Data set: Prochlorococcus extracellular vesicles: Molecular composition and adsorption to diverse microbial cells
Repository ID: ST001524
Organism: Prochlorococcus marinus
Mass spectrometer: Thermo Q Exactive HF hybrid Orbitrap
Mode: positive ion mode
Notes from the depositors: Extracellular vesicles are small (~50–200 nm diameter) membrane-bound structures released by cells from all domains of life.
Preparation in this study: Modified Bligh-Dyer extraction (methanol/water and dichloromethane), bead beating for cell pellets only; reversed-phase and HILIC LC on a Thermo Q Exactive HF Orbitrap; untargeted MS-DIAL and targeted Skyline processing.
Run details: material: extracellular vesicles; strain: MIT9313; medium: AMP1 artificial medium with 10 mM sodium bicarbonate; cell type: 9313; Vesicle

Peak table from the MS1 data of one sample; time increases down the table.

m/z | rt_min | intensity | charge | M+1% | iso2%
404.934 | 18.08 | 3.8e4 | - | - | -
468.924 | 18.09 | 9.4e4 | - | - | -
298.957 | 18.09 | 5.8e4 | - | - | -
305.988 | 18.09 | 3.9e4 | - | - | -
163.123 | 18.09 | 3.7e4 | - | - | -
222.018 | 18.09 | 3.7e4 | - | - | -
132.077 | 18.11 | 3.6e4 | - | - | -
418.903 | 18.12 | 4.3e4 | - | - | -
166.046 | 18.14 | 1.1e5 | - | - | -
88.087 | 18.14 | 4.0e4 | - | - | -
241.953 | 18.15 | 8.4e4 | - | - | -
133.076 | 18.15 | 4.3e4 | - | - | -
385.993 | 18.15 | 4.0e4 | - | - | -
212.074 | 18.17 | 3.7e4 | - | - | -
343.005 | 18.19 | 3.9e4 | - | - | -
162.103 | 18.20 | 3.8e4 | - | - | -
158.096 | 18.20 | 3.7e4 | - | - | -
153.113 | 18.23 | 6.9e4 | - | - | -
212.164 | 18.23 | 4.1e4 | - | - | -
225.196 | 18.23 | 3.6e4 | - | - | -
154.005 | 18.25 | 3.8e4 | - | - | -
124.076 | 18.25 | 3.8e4 | - | - | -
446.915 | 18.25 | 3.7e4 | - | - | -
406.935 | 18.26 | 6.9e4 | - | - | -
186.961 | 18.26 | 6.4e4 | - | - | -
241.155 | 18.26 | 4.9e4 | - | - | -
452.395 | 18.28 | 4.6e4 | - | - | -
158.027 | 18.28 | 4.1e4 | - | - | -
336.326 | 18.28 | 4.0e4 | - | - | -
99.069 | 18.30 | 3.8e4 | - | - | -
270.012 | 18.31 | 5.6e4 | - | - | -
223.977 | 18.31 | 3.9e4 | - | - | -
122.097 | 18.31 | 3.8e4 | - | - | -
526.882 | 18.33 | 7.8e4 | - | - | -
313.143 | 18.33 | 4.2e4 | - | - | -
388.957 | 18.33 | 4.0e4 | - | - | -
193.063 | 18.34 | 1.1e5 | - | - | -
244.000 | 18.34 | 6.8e4 | - | - | -
271.282 | 18.34 | 4.4e4 | - | - | -
165.030 | 18.34 | 4.1e4 | - | - | -
344.001 | 18.34 | 3.9e4 | - | - | -
132.077 | 18.34 | 3.6e4 | - | - | -
176.071 | 18.36 | 3.7e4 | - | - | -
128.118 | 18.38 | 2.0e5 | - | - | -
86.084 | 18.38 | 5.0e4 | - | - | -
153.113 | 18.38 | 4.8e4 | - | - | -
492.903 | 18.38 | 3.9e4 | - | - | -
359.139 | 18.39 | 4.0e4 | - | - | -
385.993 | 18.39 | 3.7e4 | - | - | -
178.109 | 18.41 | 3.6e4 | - | - | -
143.120 | 18.42 | 3.8e4 | - | - | -
505.901 | 18.42 | 3.7e4 | - | - | -
232.119 | 18.42 | 3.6e4 | - | - | -
165.064 | 18.44 | 1.7e5 | - | - | -
490.905 | 18.44 | 7.5e4 | - | - | -
415.211 | 18.44 | 3.6e4 | - | - | -
303.953 | 18.45 | 7.0e4 | - | - | -
587.453 | 18.45 | 4.2e4 | - | - | -
137.090 | 18.45 | 3.6e4 | - | - | -
146.118 | 18.48 | 4.4e4 | - | - | -
208.039 | 18.50 | 2.0e5 | - | - | -
93.022 | 18.50 | 5.2e4 | - | - | -
241.155 | 18.53 | 3.6e4 | - | - | -
142.119 | 18.56 | 5.1e4 | - | - | -
261.961 | 18.58 | 7.2e4 | - | - | -
364.943 | 18.58 | 4.1e4 | - | - | -
153.066 | 18.58 | 4.1e4 | - | - | -
167.154 | 18.58 | 4.0e4 | - | - | -
117.103 | 18.59 | 3.9e4 | - | - | -
344.001 | 18.59 | 3.7e4 | - | - | -
165.064 | 18.61 | 1.7e5 | - | - | -
95.024 | 18.64 | 4.1e4 | - | - | -
305.988 | 18.67 | 3.8e4 | - | - | -
179.010 | 18.71 | 5.0e4 | - | - | -
107.061 | 18.71 | 4.4e4 | - | - | -
225.196 | 18.71 | 4.0e4 | - | - | -
420.332 | 18.71 | 3.9e4 | - | - | -
364.954 | 18.74 | 7.0e4 | - | - | -
313.143 | 18.74 | 4.5e4 | - | - | -
437.908 | 18.75 | 3.7e4 | - | - | -
274.942 | 18.75 | 3.5e4 | - | - | -
260.964 | 18.77 | 7.8e4 | - | - | -
284.988 | 18.77 | 7.0e4 | - | - | -
469.924 | 18.77 | 4.0e4 | - | - | -
175.119 | 18.78 | 4.6e4 | - | - | -
181.041 | 18.80 | 4.3e4 | - | - | -
505.901 | 18.80 | 4.3e4 | - | - | -
491.906 | 18.80 | 3.6e4 | - | - | -
483.926 | 18.82 | 4.7e4 | - | - | -
222.024 | 18.83 | 4.3e4 | - | - | -
115.059 | 18.85 | 6.2e4 | - | - | -
113.046 | 18.85 | 3.9e4 | - | - | -
464.894 | 18.86 | 5.5e4 | - | - | -
470.922 | 18.86 | 4.2e4 | - | - | -
225.196 | 18.86 | 4.1e4 | - | - | -
418.902 | 18.86 | 3.8e4 | - | - | -
190.050 | 18.86 | 3.7e4 | - | - | -
277.976 | 18.88 | 5.7e4 | - | - | -
176.071 | 18.88 | 3.6e4 | - | - | -
142.119 | 18.89 | 4.4e4 | - | - | -
